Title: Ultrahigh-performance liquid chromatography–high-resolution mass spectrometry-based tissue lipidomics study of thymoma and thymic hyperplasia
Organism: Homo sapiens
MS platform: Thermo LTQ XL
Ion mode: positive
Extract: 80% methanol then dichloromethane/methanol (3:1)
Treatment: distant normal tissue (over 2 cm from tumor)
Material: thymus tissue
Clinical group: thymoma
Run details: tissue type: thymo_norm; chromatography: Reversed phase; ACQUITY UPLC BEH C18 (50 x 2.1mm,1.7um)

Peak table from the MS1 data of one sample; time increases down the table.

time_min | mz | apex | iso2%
7.55 | 572.486 | 1.5e4 | -
7.55 | 887.561 | 8.2e3 | -
7.55 | 957.524 | 6.3e3 | -
7.57 | 100.512 | 3.9e4 | -
7.57 | 100.623 | 1.7e4 | -
7.57 | 524.501 | 8.1e3 | -
7.57 | 634.622 | 3.8e3 | -
7.57 | 748.525 | 3.3e3 | -
7.63 | 808.582 | 2.8e4 | -
7.63 | 151.096 | 1.1e4 | -
7.63 | 174.112 | 3.0e3 | -
7.64 | 123.055 | 5.9e4 | -
7.64 | 218.211 | 3.2e3 | -
7.64 | 780.632 | 3.0e3 | -
7.64 | 627.532 | 3.0e3 | -
7.64 | 146.081 | 3.0e3 | -
7.64 | 833.237 | 2.9e3 | -
7.66 | 228.149 | 6.6e3 | -
7.66 | 784.556 | 4.0e3 | -
7.66 | 127.086 | 3.4e3 | -
7.68 | 150.112 | 7.1e3 | -
7.70 | 786.589 | 6.0e4 | -
7.70 | 766.571 | 1.6e4 | 10
7.70 | 116.081 | 7.8e3 | -
7.70 | 573.490 | 4.8e3 | -
7.70 | 464.371 | 4.6e3 | -
7.70 | 429.371 | 4.5e3 | -
7.70 | 429.392 | 3.5e3 | -
7.71 | 784.546 | 4.2e3 | -
7.71 | 887.569 | 3.0e3 | -
7.73 | 762.525 | 2.4e4 | 8
7.73 | 784.620 | 4.9e3 | -
7.75 | 196.756 | 6.2e3 | -
7.77 | 748.573 | 3.1e3 | -
7.77 | 141.138 | 3.0e3 | -
7.77 | 738.502 | 2.9e3 | -
7.80 | 812.541 | 3.6e4 | -
7.80 | 710.568 | 8.6e3 | -
7.82 | 810.599 | 5.9e4 | 10
7.82 | 746.567 | 4.5e4 | -
7.82 | 682.537 | 7.0e3 | -
7.84 | 838.556 | 8.0e3 | -
7.84 | 797.586 | 6.4e3 | -
7.86 | 692.556 | 8.0e3 | -
7.86 | 150.112 | 4.4e3 | -
7.86 | 128.081 | 3.0e3 | -
7.86 | 117.146 | 2.9e3 | -
7.88 | 196.748 | 5.3e3 | -
7.88 | 384.934 | 3.8e3 | -
7.89 | 796.582 | 1.5e4 | -
7.89 | 880.587 | 1.1e4 | -
7.91 | 141.113 | 2.1e4 | -
7.93 | 610.154 | 4.5e3 | -
7.93 | 610.216 | 3.1e3 | -
7.95 | 614.176 | 2.2e4 | -
7.95 | 638.213 | 1.5e4 | 23
7.95 | 611.202 | 7.4e3 | -
7.95 | 611.160 | 6.0e3 | -
7.95 | 564.533 | 4.0e3 | -
7.96 | 187.126 | 6.3e3 | -
7.96 | 198.643 | 4.4e3 | -
7.96 | 275.211 | 3.0e3 | -
7.98 | 568.586 | 6.2e3 | -
8.00 | 610.201 | 1.3e4 | 26
8.00 | 800.613 | 6.5e3 | -
8.02 | 196.750 | 7.2e3 | -
8.02 | 615.175 | 7.2e3 | -
8.02 | 568.544 | 5.6e3 | -
8.02 | 568.591 | 4.4e3 | -
8.04 | 661.641 | 8.0e3 | -
8.04 | 152.071 | 2.9e3 | -
8.07 | 103.122 | 4.1e4 | -
8.07 | 203.052 | 3.0e3 | -
8.09 | 756.552 | 2.2e4 | -
8.09 | 196.751 | 7.3e3 | -
8.09 | 124.075 | 2.9e3 | -
8.11 | 523.598 | 4.2e3 | -
8.11 | 246.242 | 4.1e3 | -
8.11 | 502.290 | 3.9e3 | -
8.12 | 660.638 | 2.1e4 | -
8.14 | 782.567 | 9.0e3 | -
8.14 | 766.535 | 7.1e3 | -
8.14 | 660.554 | 4.8e3 | -
8.16 | 718.572 | 7.7e3 | -
8.16 | 325.219 | 4.9e3 | -
8.16 | 797.611 | 3.0e3 | -
8.18 | 460.267 | 9.3e3 | -
8.18 | 518.454 | 2.9e3 | -
8.20 | 116.143 | 4.5e4 | -
8.20 | 522.595 | 1.3e4 | -
8.20 | 113.070 | 8.6e3 | -
8.20 | 260.222 | 2.9e3 | -
8.20 | 120.101 | 2.9e3 | -
8.21 | 104.106 | 2.5e4 | -
8.21 | 530.345 | 1.7e4 | -
8.21 | 600.517 | 4.6e3 | -
8.21 | 197.153 | 3.0e3 | -
8.23 | 117.138 | 6.3e4 | -
8.23 | 594.580 | 4.7e4 | 5
8.23 | 810.522 | 4.9e3 | -
